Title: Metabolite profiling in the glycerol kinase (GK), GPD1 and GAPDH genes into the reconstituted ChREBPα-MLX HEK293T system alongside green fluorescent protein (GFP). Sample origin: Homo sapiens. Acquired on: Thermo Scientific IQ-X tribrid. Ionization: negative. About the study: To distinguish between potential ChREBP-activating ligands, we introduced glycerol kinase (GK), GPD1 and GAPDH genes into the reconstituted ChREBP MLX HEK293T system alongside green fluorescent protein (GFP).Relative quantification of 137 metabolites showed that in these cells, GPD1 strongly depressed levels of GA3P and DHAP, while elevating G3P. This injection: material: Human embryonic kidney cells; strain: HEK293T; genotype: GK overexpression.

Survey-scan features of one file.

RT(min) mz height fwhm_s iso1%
10.34 194.906 1.5e4 16 -
10.37 73.029 3.4e4 11 -
10.39 161.009 7.3e4 6 -
10.39 99.009 2.0e4 24 -
10.39 338.005 1.7e4 14 -
10.39 116.900 1.4e4 17 -
10.42 376.944 6.3e4 19 9
10.42 716.939 4.1e4 13 15
10.42 360.970 3.1e4 17 -
10.42 700.963 1.9e4 13 -
10.42 391.032 1.3e4 6 -
10.45 678.984 1.9e5 8 15
10.45 304.078 6.3e4 9 9
10.45 169.492 5.9e4 8 -
10.45 339.008 2.4e4 9 -
10.45 286.068 2.2e4 9 -
10.45 138.980 1.7e4 9 -
10.45 241.012 1.3e4 11 -
10.45 644.074 1.2e4 6 -
10.47 503.946 1.2e5 8 20
10.47 154.998 7.6e4 9 5
10.47 402.010 5.7e4 8 -
10.47 259.022 4.7e4 9 7
10.47 421.467 4.4e4 8 31
10.47 252.469 3.6e4 8 -
10.47 821.972 3.3e4 8 -
10.47 398.955 2.0e4 16 -
10.47 84.747 1.8e4 9 -
10.47 84.748 1.6e4 9 -
10.47 843.943 1.6e4 8 -
10.47 360.957 1.2e4 9 -
10.50 272.972 7.2e4 8 20
10.50 281.480 2.4e4 8 22
10.50 519.932 1.6e4 11 -
10.50 546.952 1.5e4 9 -
10.50 264.975 1.4e4 9 -
10.50 521.956 1.3e4 8 -
10.53 101.024 1.0e5 6 -
10.53 264.952 1.9e4 11 -
10.53 149.986 1.5e4 8 -
10.53 247.963 1.4e4 6 -
10.55 126.056 1.6e5 11 6
10.55 82.066 5.5e4 11 6
10.55 170.046 4.1e4 11 -
10.55 230.013 3.5e4 11 12
10.55 160.044 2.7e4 13 -
10.58 100.040 5.2e4 235 -
10.63 422.087 1.6e5 9 16
10.63 143.035 4.6e4 111 -
10.63 210.540 2.1e4 9 -
10.66 368.999 2.1e5 9 8
10.66 183.996 5.2e4 9 -
10.66 406.955 1.5e4 9 -
10.66 89.020 1.3e4 24 -
10.68 101.024 1.3e5 14 -
10.68 147.030 9.0e4 11 5
10.68 134.895 6.1e4 21 -
10.68 136.892 2.0e4 19 -
10.71 294.993 5.7e4 24 7
10.71 115.040 3.5e4 281 -
10.71 124.007 3.2e4 14 -
10.71 293.997 1.6e4 24 -
10.74 112.986 1.3e5 63 3
10.74 96.977 2.4e4 32 -
10.74 372.970 1.4e4 22 -
10.76 133.014 1.2e5 13 4
10.76 113.024 4.6e4 25 -
10.76 616.982 4.0e4 9 17
10.76 402.994 2.9e4 9 -
10.76 87.045 2.8e4 257 -
10.76 289.010 2.2e4 9 -
10.76 601.007 1.9e4 8 -
10.76 638.963 1.3e4 9 -
10.76 654.938 1.2e4 9 -
10.79 237.007 1.7e5 8 6
10.79 115.004 5.4e4 14 -
10.79 120.996 1.9e4 8 -
10.82 90.028 1.4e5 9 -
10.82 131.994 2.2e4 8 -
10.82 116.900 1.5e4 27 -
10.82 103.999 1.5e4 24 -
10.82 176.843 1.4e4 24 -
10.84 404.131 2.3e4 8 -
10.84 226.980 1.6e4 8 -
10.87 272.992 3.5e4 11 -
10.87 145.014 3.3e4 8 -
10.87 233.030 3.3e4 8 -
10.89 132.030 2.4e4 11 -
10.89 175.036 1.9e4 8 -
10.89 390.115 1.9e4 10 -
10.89 482.038 1.3e4 6 -
10.89 429.020 1.3e4 8 -
10.95 442.016 9.6e4 10 13
10.95 388.944 6.2e4 10 5
10.95 532.967 5.5e4 6 33
10.95 96.960 5.4e4 10 -
10.95 559.937 5.2e4 11 15
10.95 272.472 3.5e4 10 21
10.95 90.971 2.6e4 21 -
10.95 551.945 1.7e4 8 41
10.95 603.973 1.7e4 10 31
10.95 606.074 1.6e4 21 -
10.95 463.986 1.6e4 10 -
10.95 544.454 1.5e4 8 -
10.97 581.909 2.4e4 11 30
10.97 74.994 2.0e4 22 -
11.00 125.024 4.8e4 128 -
11.00 246.062 1.4e4 10 -
11.00 376.099 1.3e4 10 -
11.03 438.082 1.2e4 8 -
11.05 97.029 3.2e4 146 -
11.05 201.135 3.1e4 13 -
11.05 362.084 1.5e4 6 -
11.08 124.007 6.5e4 32 -
11.08 174.041 5.8e4 11 -
11.08 210.991 2.6e4 8 -
11.08 171.006 1.9e4 14 -
11.11 194.906 2.1e5 33 -
11.11 116.928 8.2e4 35 -
11.11 195.906 3.4e4 33 8
11.13 272.883 3.8e4 32 -
11.13 96.977 3.1e4 29 -
11.13 103.040 1.6e4 298 -
11.13 178.843 1.5e4 16 -
11.19 101.024 1.4e5 50 -
11.19 99.009 1.4e4 68 -
11.21 208.934 5.9e4 28 -
11.21 129.039 3.0e4 257 -
11.21 176.843 2.1e4 16 -
11.21 286.912 1.5e4 27 -
11.24 220.887 1.7e4 28 -
11.26 210.931 2.5e4 27 -
11.26 232.924 1.8e4 27 -
11.26 239.140 1.7e4 36 -
11.29 112.985 1.6e5 47 -
11.29 165.019 7.3e4 36 9
11.29 209.009 2.0e4 8 -
11.29 170.997 2.0e4 36 -
11.34 112.937 1.7e5 8 -
11.34 90.028 1.4e5 43 -
11.34 116.900 1.5e4 24 -
11.37 71.014 2.0e4 254 -
11.37 134.865 2.0e4 16 -
11.37 114.933 1.3e4 8 -
11.40 129.056 3.0e4 372 -
11.40 132.868 2.5e4 14 -
11.40 128.071 1.2e4 54 -
11.45 76.970 1.9e5 65 -
11.45 102.019 8.7e4 11 -
11.48 116.959 1.7e5 65 -
11.48 172.958 9.3e4 28 -
11.48 126.031 5.6e4 57 -
11.48 154.947 2.3e4 28 -
11.48 133.052 1.6e4 363 -
11.48 236.861 1.4e4 28 -
11.50 131.082 1.7e5 6 5
11.50 473.038 4.7e4 8 14
11.50 96.977 2.7e4 17 -
11.50 116.900 1.4e4 14 -
11.53 236.015 2.8e4 8 -
11.53 204.034 2.1e4 9 -
11.61 76.970 1.3e5 6 -
11.61 302.035 5.3e4 9 -
11.61 342.044 5.1e4 12 18
11.61 173.009 5.1e4 12 7
11.61 302.031 4.3e4 9 -
11.61 419.987 3.9e4 9 21
11.61 302.067 2.7e4 9 -
11.61 80.015 2.7e4 9 -
11.61 75.513 2.6e4 9 -
11.61 320.080 2.2e4 9 -
11.61 701.068 2.1e4 9 -
11.61 717.042 2.0e4 9 28
11.61 424.036 1.4e4 9 -
11.61 320.033 1.3e4 8 -
11.63 216.051 1.8e5 9 7
11.63 128.527 1.6e5 8 -
11.63 679.087 1.3e5 8 26
11.63 146.046 1.1e5 11 5
11.63 110.025 1.1e5 12 6
11.63 358.018 9.9e4 12 13
11.63 641.131 9.6e4 8 27
11.63 663.112 6.6e4 9 27
11.63 172.061 6.4e4 9 -
11.63 284.041 6.0e4 9 14
11.63 137.532 4.5e4 9 -
11.63 150.522 2.6e4 9 -
11.63 80.017 2.4e4 9 -
11.63 75.514 2.4e4 9 -
11.63 196.061 2.2e4 9 -
11.63 107.522 1.9e4 8 -
11.63 129.029 1.6e4 8 -
11.63 586.217 1.5e4 9 -
11.63 258.062 1.4e4 9 -
11.63 380.029 1.3e4 9 -
11.68 395.974 1.3e4 14 -
11.71 129.019 2.7e4 25 -
11.74 174.040 3.8e4 8 -
11.76 102.019 8.5e4 40 -
11.76 208.934 5.3e4 40 -
11.76 210.931 2.1e4 26 -
11.76 286.912 1.3e4 40 -
11.84 80.965 9.4e4 71 -
11.87 95.980 4.8e4 88 -
11.87 134.865 1.7e4 35 -
11.89 101.024 1.4e5 189 -
11.89 98.967 1.3e5 201 -
11.89 174.041 3.9e4 6 -
11.89 116.900 1.4e4 60 -
11.95 112.985 1.6e5 112 -
11.95 172.958 9.5e4 40 -
11.95 159.114 1.8e4 16 -
12.00 124.007 1.2e5 8 -
12.00 133.014 1.2e5 8 5
12.00 111.009 7.2e4 8 -
12.00 174.041 6.6e4 6 -
12.00 95.980 4.7e4 78 -
12.00 173.009 2.2e4 8 -
12.00 171.006 2.1e4 8 -
12.00 221.060 1.6e4 8 -
12.00 252.485 1.5e4 10 -
12.00 611.144 1.4e4 6 -
12.00 119.976 1.3e4 14 -
12.03 144.030 1.5e4 281 -
12.03 215.032 1.4e4 8 -
12.05 166.054 2.9e4 288 -
12.05 232.924 1.6e4 40 -
12.08 132.868 2.0e4 37 -
12.11 96.977 2.8e4 27 -
12.11 94.983 2.2e4 198 -
12.13 224.165 1.4e4 37 21
12.16 126.031 5.7e4 43 -
12.16 248.973 5.0e4 318 -
12.16 220.887 2.2e4 40 -
12.16 140.996 1.9e4 366 -
12.16 236.861 1.8e4 40 -
12.16 197.097 1.2e4 251 -
12.19 154.947 2.5e4 38 -
12.27 124.007 1.2e5 8 -
12.27 133.014 7.0e4 18 -
12.27 174.040 3.9e4 6 -
12.27 171.006 1.5e4 6 -
12.27 215.032 1.5e4 10 -
12.29 176.843 2.4e4 186 -
12.35 116.928 8.2e4 48 -
12.35 96.977 2.6e4 13 -
12.37 111.009 1.9e5 6 -
12.37 265.148 8.6e4 17 14
12.37 276.847 6.4e4 11 -
12.37 272.883 4.4e4 10 -
12.37 195.905 4.3e4 10 7
12.37 294.993 3.4e4 6 -
12.37 170.997 2.6e4 94 -
12.37 129.019 2.2e4 137 -
12.37 173.009 2.1e4 6 -
12.37 96.960 2.0e4 14 -
12.37 314.803 1.8e4 11 -
12.37 298.829 1.7e4 11 -
12.37 192.911 1.7e4 10 -
12.37 485.198 1.6e4 13 -
12.37 320.062 1.4e4 8 -
12.37 240.896 1.2e4 8 -
12.40 158.925 4.7e4 10 -
12.40 260.873 2.7e4 10 -
12.48 89.027 8.6e4 75 -
12.51 126.031 5.6e4 22 -
12.53 154.062 2.3e4 53 -
12.53 239.140 2.0e4 180 -
12.53 325.162 1.5e4 14 -
12.56 237.124 5.5e4 62 13
12.56 224.165 2.2e4 138 -
12.56 145.091 1.8e4 11 -
12.56 308.186 1.6e4 45 17
12.56 258.171 1.5e4 22 -
12.56 327.181 1.4e4 46 18
12.59 319.063 4.1e4 16 -
12.59 145.107 1.6e4 13 -
12.59 309.170 1.5e4 51 -
12.59 293.175 1.3e4 56 -
12.61 169.098 6.5e4 19 8
12.61 313.185 5.6e4 14 14
12.61 329.159 3.5e4 14 13
12.61 201.064 1.4e4 14 -
12.61 185.091 1.3e4 17 -
12.64 145.091 1.8e4 6 -
12.69 181.071 3.2e4 220 -
12.69 116.900 1.3e4 27 -
12.74 121.041 9.2e4 154 -
12.77 124.007 7.8e4 11 -
12.77 124.040 4.0e4 229 7
12.77 91.022 1.9e4 259 -
12.77 215.032 1.6e4 14 -
12.77 135.030 1.2e4 54 -
12.82 318.858 8.0e4 10 -
12.82 158.925 4.5e4 10 -
12.82 134.894 2.3e4 114 -
12.82 208.934 2.2e4 79 -
12.82 272.883 1.2e4 84 -
12.85 194.905 8.7e4 86 -
12.85 195.905 1.3e4 62 -
12.93 99.009 1.6e4 70 -
12.93 124.051 1.2e4 56 -
12.98 131.082 1.4e5 13 6
12.98 211.060 3.6e4 13 -
12.98 195.086 1.9e4 13 -
12.98 112.999 1.8e4 279 -
12.98 156.078 1.4e4 14 -
13.01 134.047 2.0e5 170 -
13.01 140.046 1.9e4 248 -
13.12 91.040 2.9e4 256 -
13.14 80.965 1.1e5 175 -
13.14 123.056 2.0e4 249 -
13.17 106.041 5.3e4 146 -
13.17 120.972 1.8e4 178 -
13.20 94.993 1.4e5 183 -
13.20 93.034 2.8e4 257 -
13.22 126.031 5.9e4 122 -
13.22 81.046 1.2e4 170 -
13.25 124.007 3.7e4 19 -
13.28 187.120 2.8e4 13 9
13.33 116.035 4.4e4 307 -
13.36 95.980 4.3e4 90 -
13.39 91.030 4.7e4 257 7
13.39 116.025 1.2e4 256 -
13.41 94.030 2.7e4 254 -
13.41 180.840 1.5e4 129 -
13.50 398.824 2.5e4 10 -
13.50 123.045 2.2e4 292 -
13.55 110.036 1.9e4 165 -
13.58 107.036 1.4e4 159 -
13.61 109.041 8.1e4 132 -
13.61 178.843 1.7e4 129 -
13.63 134.036 1.6e4 130 -
13.66 82.030 5.0e4 257 -
13.66 148.051 1.7e4 129 -
13.66 160.910 1.3e4 124 -
13.66 119.025 1.2e4 129 -
13.69 99.009 1.9e4 41 -
13.74 114.019 4.0e4 178 -
13.77 126.905 1.9e5 130 -
13.77 270.812 8.3e4 129 -
13.77 127.015 3.9e4 259 -
13.77 97.041 3.4e4 185 -
13.77 135.045 3.2e4 287 -
13.77 136.051 2.1e4 129 -
13.77 155.046 1.5e4 230 -
13.80 85.004 6.2e4 188 -
13.80 122.025 3.0e4 262 -
13.80 101.061 2.2e4 257 -
13.80 152.046 1.3e4 121 -
13.82 75.009 4.8e4 256 -
13.82 92.025 1.9e4 132 -
13.82 99.009 1.8e4 13 -
13.85 84.009 2.1e4 257 -
13.88 121.029 8.1e4 262 -
13.93 98.967 9.4e4 15 -
13.93 111.020 7.9e4 158 -
13.96 96.009 8.0e4 259 -
14.02 83.025 7.3e4 124 -
14.02 95.025 4.6e4 149 -
14.04 96.977 2.4e4 13 -
14.12 99.028 1.3e4 134 -
14.15 98.967 9.1e4 45 -
14.15 122.036 2.5e4 122 -
14.15 137.035 2.1e4 143 -
14.15 108.020 1.5e4 118 -
14.18 126.019 1.3e4 159 -
14.21 100.040 3.8e4 21 -
14.21 113.035 3.6e4 157 -
14.21 96.977 2.3e4 7 -
14.21 172.970 1.4e4 175 -
14.26 102.019 7.2e4 49 -
14.29 139.051 1.3e4 185 -
14.32 295.807 2.8e4 113 -
14.34 160.949 4.4e4 227 -
14.34 236.861 1.9e4 101 -
14.37 99.009 1.8e4 16 -
14.40 94.983 1.5e4 30 -
14.40 198.905 1.4e4 124 -
14.40 115.051 1.3e4 189 -
14.45 100.004 3.0e4 124 -
14.45 157.123 1.4e4 295 -
14.51 146.025 1.2e4 286 -
14.54 99.008 1.7e4 10 -
14.54 220.146 1.5e4 71 -
14.54 95.986 1.3e4 252 -
14.56 86.025 5.0e4 134 -
14.59 148.040 3.9e4 130 13
14.59 72.970 2.9e4 254 -
14.59 72.009 1.9e4 186 -
14.59 115.076 1.2e4 265 -
14.62 116.959 2.1e5 192 -
14.62 73.017 4.5e4 69 -
14.62 253.809 3.9e4 67 -
14.62 100.040 3.6e4 21 -
14.62 220.887 2.7e4 100 -
14.62 107.025 1.9e4 118 -
14.62 72.993 1.9e4 114 -
14.65 76.988 1.4e5 69 -
14.65 99.020 3.9e4 126 -
